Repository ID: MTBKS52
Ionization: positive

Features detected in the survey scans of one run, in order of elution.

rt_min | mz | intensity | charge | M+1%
15.28 | 594.589 | 3.4e1 | - | -
15.28 | 341.902 | 8.1e0 | - | -
15.28 | 314.281 | 7.1e0 | - | -
15.29 | 550.542 | 4.3e1 | - | -
15.29 | 534.510 | 3.0e1 | - | -
15.29 | 453.787 | 2.6e1 | - | -
15.29 | 558.504 | 1.6e1 | - | -
15.29 | 549.521 | 1.6e1 | - | -
15.29 | 715.196 | 1.6e1 | - | -
15.29 | 494.811 | 1.6e1 | - | -
15.29 | 637.647 | 1.4e1 | - | -
15.29 | 450.406 | 7.6e0 | - | -
15.29 | 102.008 | 7.1e0 | - | -
15.30 | 590.569 | 3.0e1 | - | -
15.30 | 183.969 | 2.4e1 | - | -
15.30 | 532.494 | 2.0e1 | - | -
15.30 | 537.516 | 1.8e1 | - | -
15.30 | 154.976 | 1.2e1 | - | -
15.30 | 136.022 | 8.1e0 | - | -
15.31 | 138.981 | 3.1e1 | - | -
15.31 | 523.506 | 1.9e1 | - | -
15.31 | 661.656 | 9.1e0 | - | -
15.31 | 548.527 | 3.7e1 | - | -
15.31 | 576.540 | 3.2e1 | - | -
15.31 | 146.986 | 2.7e1 | - | -
15.31 | 512.529 | 2.4e1 | - | -
15.31 | 630.606 | 2.2e1 | - | -
15.31 | 553.551 | 1.8e1 | - | -
15.31 | 286.908 | 1.7e1 | - | -
15.31 | 628.586 | 1.5e1 | - | -
15.31 | 691.708 | 1.3e1 | - | -
15.31 | 483.476 | 1.3e1 | - | -
15.31 | 675.666 | 1.0e1 | - | -
15.32 | 165.994 | 3.7e1 | - | -
15.32 | 591.586 | 2.5e1 | - | -
15.32 | 101.011 | 2.5e1 | - | -
15.32 | 636.630 | 2.4e1 | - | -
15.32 | 609.616 | 1.9e1 | - | -
15.32 | 667.556 | 8.1e0 | - | -
15.32 | 171.155 | 8.1e0 | - | -
15.33 | 284.920 | 3.8e1 | - | -
15.33 | 520.495 | 2.9e1 | - | -
15.33 | 244.888 | 2.1e1 | - | -
15.33 | 484.486 | 2.0e1 | - | -
15.33 | 117.965 | 1.9e1 | - | -
15.33 | 125.978 | 1.1e1 | - | -
15.33 | 124.967 | 1.0e1 | - | -
15.33 | 533.497 | 8.2e0 | - | -
15.34 | 566.571 | 3.4e1 | - | -
15.34 | 608.618 | 2.9e1 | - | -
15.34 | 313.285 | 2.5e1 | - | -
15.34 | 313.912 | 2.1e1 | - | -
15.34 | 470.471 | 1.9e1 | - | -
15.34 | 521.499 | 1.8e1 | - | -
15.34 | 492.454 | 1.3e1 | - | -
15.35 | 580.572 | 3.5e1 | - | -
15.35 | 664.662 | 2.1e1 | - | -
15.35 | 156.994 | 1.1e1 | - | -
15.35 | 499.502 | 9.1e0 | - | -
15.35 | 113.522 | 7.1e0 | - | -
15.36 | 578.570 | 4.2e1 | - | -
15.36 | 101.014 | 2.8e1 | - | -
15.36 | 604.588 | 2.5e1 | - | -
15.36 | 563.543 | 2.2e1 | - | -
15.36 | 113.965 | 1.3e1 | - | -
15.36 | 315.815 | 6.1e0 | - | -
15.36 | 383.282 | 5.1e0 | - | -
15.37 | 510.498 | 3.3e1 | - | -
15.37 | 542.570 | 1.8e1 | - | -
15.37 | 497.483 | 1.8e1 | - | -
15.37 | 587.538 | 1.4e1 | - | -
15.37 | 564.553 | 4.3e1 | 1 | 55
15.37 | 608.612 | 3.1e1 | - | -
15.37 | 619.615 | 1.9e1 | - | -
15.37 | 558.498 | 1.8e1 | - | -
15.37 | 246.881 | 1.3e1 | - | -
15.37 | 700.668 | 1.2e1 | - | -
15.37 | 402.826 | 7.7e0 | - | -
15.38 | 592.581 | 4.3e1 | - | -
15.38 | 518.490 | 2.4e1 | - | -
15.38 | 693.611 | 1.7e1 | - | -
15.38 | 544.485 | 1.3e1 | - | -
15.38 | 178.995 | 1.0e1 | - | -
15.38 | 541.222 | 7.5e0 | - | -
15.39 | 596.607 | 2.8e1 | - | -
15.39 | 579.579 | 2.5e1 | - | -
15.40 | 560.510 | 3.2e1 | - | -
15.40 | 632.603 | 2.7e1 | - | -
15.40 | 508.495 | 2.5e1 | - | -
15.40 | 507.277 | 2.4e1 | - | -
15.40 | 286.912 | 2.1e1 | - | -
15.40 | 609.606 | 1.9e1 | - | -
15.40 | 661.634 | 1.4e1 | - | -
15.40 | 102.127 | 1.3e1 | - | -
15.40 | 117.957 | 1.0e1 | - | -
15.41 | 702.678 | 1.8e1 | - | -
15.42 | 536.521 | 4.4e1 | - | -
15.42 | 636.631 | 2.9e1 | - | -
15.42 | 607.605 | 2.7e1 | - | -
15.42 | 656.623 | 2.4e1 | - | -
15.42 | 101.970 | 1.2e1 | - | -
15.42 | 105.960 | 8.1e0 | - | -
15.42 | 499.499 | 7.1e0 | - | -
15.42 | 115.967 | 4.2e1 | - | -
15.42 | 101.012 | 2.6e1 | - | -
15.42 | 605.582 | 2.5e1 | - | -
15.42 | 642.613 | 1.8e1 | - | -
15.42 | 313.902 | 1.4e1 | - | -
15.43 | 512.518 | 3.2e1 | - | -
15.43 | 610.630 | 2.8e1 | - | -
15.43 | 586.536 | 2.4e1 | - | -
15.43 | 100.960 | 2.1e1 | - | -
15.43 | 399.323 | 1.4e1 | - | -
15.43 | 126.970 | 6.0e0 | - | -
15.44 | 552.544 | 4.3e1 | - | -
15.44 | 522.511 | 3.5e1 | - | -
15.44 | 574.532 | 3.2e1 | - | -
15.44 | 313.278 | 2.0e1 | - | -
15.44 | 185.996 | 1.1e1 | - | -
15.45 | 590.571 | 4.1e1 | - | -
15.45 | 568.585 | 2.8e1 | - | -
15.45 | 114.017 | 2.0e1 | - | -
15.45 | 483.470 | 1.4e1 | - | -
15.45 | 680.696 | 1.2e1 | - | -
15.45 | 456.452 | 1.1e1 | - | -
15.46 | 165.992 | 2.8e1 | - | -
15.46 | 605.595 | 2.3e1 | - | -
15.46 | 102.133 | 2.0e1 | - | -
15.46 | 628.572 | 1.7e1 | - | -
15.46 | 589.545 | 1.5e1 | - | -
15.46 | 559.510 | 1.4e1 | - | -
15.47 | 927.246 | 1.7e1 | - | -
15.48 | 618.596 | 3.9e1 | - | -
15.48 | 520.487 | 3.1e1 | - | -
15.48 | 582.603 | 2.9e1 | - | -
15.48 | 602.575 | 2.8e1 | - | -
15.48 | 658.620 | 2.4e1 | - | -
15.48 | 718.720 | 1.5e1 | - | -
15.48 | 500.528 | 1.2e1 | - | -
15.48 | 111.277 | 4.1e0 | - | -
15.48 | 606.603 | 3.4e1 | - | -
15.48 | 577.554 | 2.5e1 | - | -
15.48 | 553.553 | 2.1e1 | - | -
15.49 | 580.581 | 3.9e1 | - | -
15.49 | 498.503 | 2.4e1 | - | -
15.49 | 313.274 | 1.6e1 | - | -
15.49 | 558.526 | 1.2e1 | - | -
15.50 | 521.488 | 2.3e1 | - | -
15.50 | 542.555 | 1.8e1 | - | -
15.50 | 726.683 | 1.0e1 | - | -
15.50 | 488.407 | 8.4e0 | - | -
15.51 | 608.614 | 3.8e1 | - | -
15.51 | 186.988 | 3.8e1 | - | -
15.51 | 596.617 | 2.9e1 | - | -
15.51 | 525.526 | 2.2e1 | - | -
15.51 | 672.650 | 2.0e1 | - | -
15.51 | 541.559 | 1.4e1 | - | -
15.51 | 301.152 | 1.3e1 | - | -
15.51 | 569.580 | 1.1e1 | - | -
15.51 | 125.973 | 1.0e1 | - | -
15.51 | 149.023 | 9.1e0 | - | -
15.52 | 576.557 | 4.4e1 | - | -
15.52 | 522.505 | 3.7e1 | - | -
15.52 | 616.576 | 2.9e1 | - | -
15.52 | 639.163 | 7.1e0 | - | -
15.53 | 604.583 | 3.2e1 | - | -
15.53 | 138.985 | 2.6e1 | - | -
15.53 | 642.616 | 2.1e1 | - | -
15.53 | 651.654 | 1.7e1 | - | -
15.53 | 742.687 | 1.4e1 | - | -
15.53 | 156.996 | 1.3e1 | - | -
15.53 | 590.566 | 3.8e1 | - | -
15.53 | 165.995 | 2.6e1 | - | -
15.53 | 686.652 | 1.7e1 | - | -
15.53 | 675.659 | 1.5e1 | - | -
15.53 | 157.084 | 1.0e1 | - | -
15.53 | 217.112 | 7.1e0 | - | -
15.54 | 536.521 | 4.4e1 | - | -
15.54 | 582.593 | 3.5e1 | - | -
15.54 | 546.499 | 2.6e1 | - | -
15.54 | 146.989 | 2.5e1 | - | -
15.54 | 572.531 | 2.3e1 | - | -
15.54 | 684.633 | 1.3e1 | - | -
15.54 | 182.202 | 1.2e1 | - | -
15.55 | 592.573 | 4.3e1 | - | -
15.55 | 580.590 | 3.7e1 | - | -
15.55 | 624.643 | 3.3e1 | - | -
15.55 | 660.641 | 3.1e1 | 1 | 49
15.55 | 520.498 | 2.8e1 | - | -
15.55 | 607.606 | 2.7e1 | - | -
15.55 | 532.494 | 2.3e1 | - | -
15.55 | 102.132 | 2.2e1 | - | -
15.56 | 591.569 | 3.3e1 | - | -
15.56 | 510.496 | 3.0e1 | - | -
15.56 | 494.825 | 1.3e1 | - | -
15.57 | 648.637 | 3.0e1 | - | -
15.57 | 621.615 | 2.7e1 | - | -
15.57 | 468.452 | 1.5e1 | - | -
15.57 | 258.904 | 1.2e1 | - | -
15.57 | 619.417 | 6.1e0 | - | -
15.58 | 588.551 | 3.9e1 | - | -
15.58 | 569.591 | 1.9e1 | - | -
15.58 | 729.719 | 6.1e0 | - | -
15.59 | 339.351 | 4.3e1 | - | -
15.59 | 602.566 | 4.2e1 | - | -
15.59 | 508.489 | 3.0e1 | - | -
15.59 | 663.646 | 1.8e1 | - | -
15.59 | 555.576 | 1.4e1 | - | -
15.59 | 494.815 | 1.2e1 | - | -
15.59 | 544.475 | 1.1e1 | - | -
15.59 | 124.090 | 9.1e0 | - | -
15.59 | 111.818 | 4.1e0 | - | -
15.59 | 115.966 | 2.8e1 | - | -
15.59 | 704.713 | 1.6e1 | - | -
15.60 | 674.660 | 2.8e1 | - | -
15.60 | 715.205 | 2.2e1 | - | -
15.60 | 633.618 | 2.2e1 | - | -
15.60 | 528.559 | 2.2e1 | - | -
15.60 | 644.615 | 2.1e1 | - | -
15.60 | 136.022 | 1.0e1 | - | -
15.61 | 535.507 | 1.8e1 | - | -
15.61 | 639.654 | 1.7e1 | - | -
15.61 | 631.596 | 1.3e1 | - | -
15.62 | 522.510 | 3.8e1 | - | -
15.62 | 617.579 | 2.0e1 | - | -
15.62 | 708.636 | 1.7e1 | - | -
15.62 | 728.705 | 1.4e1 | - | -
15.62 | 301.152 | 8.1e0 | - | -
15.63 | 616.585 | 3.4e1 | - | -
15.63 | 145.961 | 3.1e1 | - | -
15.63 | 498.512 | 2.9e1 | - | -
15.63 | 551.529 | 2.7e1 | - | -
15.63 | 518.474 | 1.7e1 | - | -
15.63 | 513.526 | 1.4e1 | - | -
15.63 | 705.702 | 1.2e1 | - | -
15.64 | 178.991 | 1.1e1 | - | -
15.64 | 171.151 | 8.0e0 | - | -
15.64 | 620.617 | 4.1e1 | - | -
15.64 | 684.651 | 2.4e1 | - | -
15.64 | 142.992 | 2.0e1 | - | -
15.64 | 170.098 | 9.1e0 | - | -
15.64 | 713.680 | 8.1e0 | - | -
15.64 | 719.743 | 7.1e0 | - | -
15.65 | 576.559 | 4.3e1 | - | -
15.65 | 523.504 | 2.2e1 | - | -
15.65 | 715.683 | 1.2e1 | - | -
15.66 | 618.596 | 4.1e1 | - | -
15.66 | 540.554 | 3.6e1 | - | -
15.66 | 574.547 | 3.5e1 | - | -
15.66 | 567.583 | 2.7e1 | - | -
15.66 | 605.584 | 2.5e1 | - | -
15.66 | 677.675 | 1.9e1 | - | -
15.66 | 491.434 | 8.1e0 | - | -
15.66 | 217.102 | 5.9e0 | - | -
15.67 | 646.628 | 3.7e1 | - | -
15.67 | 596.617 | 3.7e1 | - | -
15.67 | 633.601 | 2.2e1 | - | -
15.67 | 704.706 | 1.9e1 | - | -
15.67 | 244.889 | 1.6e1 | - | -
15.68 | 602.565 | 3.9e1 | - | -
15.68 | 688.673 | 2.6e1 | - | -
15.68 | 614.566 | 2.5e1 | - | -
15.68 | 549.516 | 2.4e1 | - | -
15.68 | 655.583 | 9.1e0 | - | -
15.68 | 341.902 | 5.1e0 | - | -
15.69 | 604.584 | 4.1e1 | - | -
15.69 | 648.640 | 3.8e1 | - | -
15.69 | 664.671 | 3.6e1 | - | -
15.69 | 546.498 | 2.6e1 | - | -
15.69 | 504.436 | 1.4e1 | - | -
15.70 | 586.545 | 2.3e1 | - | -
15.70 | 600.553 | 2.2e1 | - | -
15.70 | 537.511 | 2.0e1 | - | -
15.70 | 714.681 | 1.5e1 | - | -
15.70 | 558.509 | 1.5e1 | - | -
15.70 | 717.723 | 9.4e0 | - | -
15.70 | 408.339 | 8.1e0 | - | -
15.70 | 284.917 | 2.7e1 | - | -
15.70 | 498.506 | 2.5e1 | - | -
15.70 | 101.509 | 1.6e1 | - | -
15.70 | 313.905 | 7.1e0 | - | -
15.71 | 622.627 | 4.4e1 | - | -
15.71 | 759.502 | 2.9e1 | - | -
15.71 | 649.654 | 2.8e1 | - | -
15.71 | 101.513 | 2.6e1 | - | -
15.71 | 583.595 | 2.3e1 | - | -
15.71 | 673.639 | 2.2e1 | - | -
15.71 | 700.674 | 2.1e1 | - | -
15.71 | 523.496 | 1.7e1 | - | -
15.71 | 442.442 | 7.1e0 | - | -
15.72 | 534.508 | 3.7e1 | - | -
15.72 | 569.585 | 2.7e1 | - | -
15.72 | 593.592 | 2.7e1 | - | -
15.72 | 514.533 | 2.1e1 | - | -
15.72 | 715.205 | 2.0e1 | 1 | 70
15.72 | 653.672 | 2.0e1 | - | -
15.73 | 588.549 | 4.0e1 | - | -
15.73 | 650.659 | 3.9e1 | - | -
15.73 | 145.965 | 3.4e1 | - | -
15.73 | 605.573 | 2.5e1 | - | -
15.73 | 611.618 | 2.2e1 | - | -
15.73 | 472.497 | 1.2e1 | - | -
15.73 | 102.086 | 1.0e1 | - | -
15.73 | 112.114 | 9.7e0 | - | -
15.73 | 109.523 | 7.1e0 | - | -
15.74 | 146.987 | 3.0e1 | - | -
15.74 | 638.628 | 3.0e1 | - | -
15.74 | 601.546 | 2.8e1 | - | -
15.74 | 577.560 | 2.6e1 | - | -
15.74 | 480.448 | 1.9e1 | - | -
15.74 | 519.483 | 1.2e1 | - | -
15.74 | 468.449 | 1.2e1 | - | -
15.75 | 646.635 | 3.3e1 | - | -
15.75 | 544.490 | 1.7e1 | - | -
15.75 | 561.529 | 1.7e1 | - | -
15.75 | 697.663 | 1.5e1 | - | -
15.75 | 565.550 | 3.4e1 | - | -
15.75 | 245.885 | 2.7e1 | - | -
15.75 | 496.483 | 2.7e1 | - | -
15.75 | 647.617 | 2.6e1 | - | -
15.75 | 273.172 | 1.6e1 | - | -
15.75 | 629.569 | 1.4e1 | - | -
15.75 | 557.594 | 6.7e0 | - | -
15.76 | 596.605 | 4.3e1 | - | -
15.76 | 595.588 | 3.0e1 | - | -
15.76 | 927.247 | 2.0e1 | - | -
15.76 | 643.582 | 2.0e1 | - | -
15.76 | 715.188 | 1.7e1 | - | -
15.76 | 518.465 | 1.7e1 | - | -
15.77 | 597.621 | 1.9e1 | - | -
15.77 | 640.602 | 1.7e1 | - | -
15.77 | 657.621 | 1.4e1 | - | -
15.77 | 170.105 | 8.1e0 | - | -
15.78 | 618.590 | 4.2e1 | - | -
15.78 | 610.626 | 3.9e1 | - | -
15.78 | 354.190 | 1.5e1 | - | -
15.78 | 671.616 | 1.3e1 | - | -
15.78 | 113.971 | 1.2e1 | - | -
15.79 | 624.639 | 4.3e1 | - | -
15.79 | 652.660 | 4.1e1 | - | -
15.79 | 660.636 | 3.1e1 | - | -
15.79 | 284.921 | 2.6e1 | - | -
15.79 | 675.660 | 2.3e1 | - | -
15.79 | 732.746 | 1.2e1 | - | -
15.80 | 536.526 | 4.2e1 | - | -
15.80 | 674.639 | 3.6e1 | - | -
15.80 | 607.601 | 3.0e1 | - | -
15.80 | 677.677 | 1.9e1 | - | -
15.80 | 704.710 | 1.8e1 | - | -
15.80 | 102.091 | 1.6e1 | - | -
15.80 | 533.484 | 1.4e1 | - | -
15.80 | 490.448 | 9.2e0 | - | -
15.81 | 395.223 | 4.4e1 | - | -
15.81 | 632.613 | 4.1e1 | - | -
15.81 | 658.624 | 3.5e1 | - | -
15.81 | 526.540 | 3.2e1 | - | -
15.81 | 653.566 | 1.3e1 | - | -
15.81 | 558.494 | 1.7e1 | - | -
15.81 | 699.605 | 1.3e1 | - | -
15.81 | 102.510 | 5.1e0 | - | -
15.82 | 512.521 | 3.5e1 | 1 | 29
15.82 | 546.506 | 3.1e1 | - | -
15.82 | 680.693 | 2.8e1 | - | -
15.82 | 715.202 | 2.1e1 | - | -
15.82 | 101.010 | 1.7e1 | - | -
15.83 | 141.002 | 3.2e1 | - | -
15.83 | 532.482 | 2.7e1 | - | -
15.83 | 115.968 | 2.2e1 | - | -
15.83 | 470.474 | 1.7e1 | - | -
15.83 | 679.701 | 1.6e1 | - | -
15.83 | 764.429 | 6.1e0 | - | -
15.84 | 565.557 | 3.0e1 | - | -
15.84 | 496.496 | 2.6e1 | - | -
15.84 | 535.497 | 2.1e1 | - | -
15.84 | 494.465 | 2.1e1 | - | -
15.84 | 528.548 | 2.1e1 | - | -
15.84 | 927.247 | 2.0e1 | - | -
15.85 | 141.961 | 3.3e1 | - | -
15.85 | 560.511 | 3.0e1 | - | -
15.85 | 690.665 | 2.2e1 | - | -
15.86 | 591.574 | 3.3e1 | - | -
15.86 | 605.602 | 3.2e1 | - | -
15.86 | 539.539 | 3.0e1 | - | -
15.86 | 561.513 | 2.2e1 | - | -
15.86 | 413.268 | 1.8e1 | - | -
15.86 | 702.533 | 7.1e0 | - | -
15.86 | 596.600 | 4.4e1 | - | -
15.86 | 102.132 | 2.7e1 | - | -
15.86 | 628.581 | 2.7e1 | - | -
15.87 | 648.648 | 4.1e1 | - | -
15.87 | 548.523 | 4.1e1 | - | -
15.87 | 551.528 | 3.3e1 | - | -
15.87 | 581.576 | 2.9e1 | - | -
15.87 | 182.195 | 1.7e1 | - | -
15.88 | 510.509 | 3.9e1 | - | -
15.88 | 508.487 | 2.9e1 | - | -
15.88 | 619.592 | 2.8e1 | - | -
15.88 | 656.622 | 2.4e1 | - | -
15.88 | 714.726 | 1.3e1 | - | -
15.88 | 140.963 | 1.1e1 | - | -
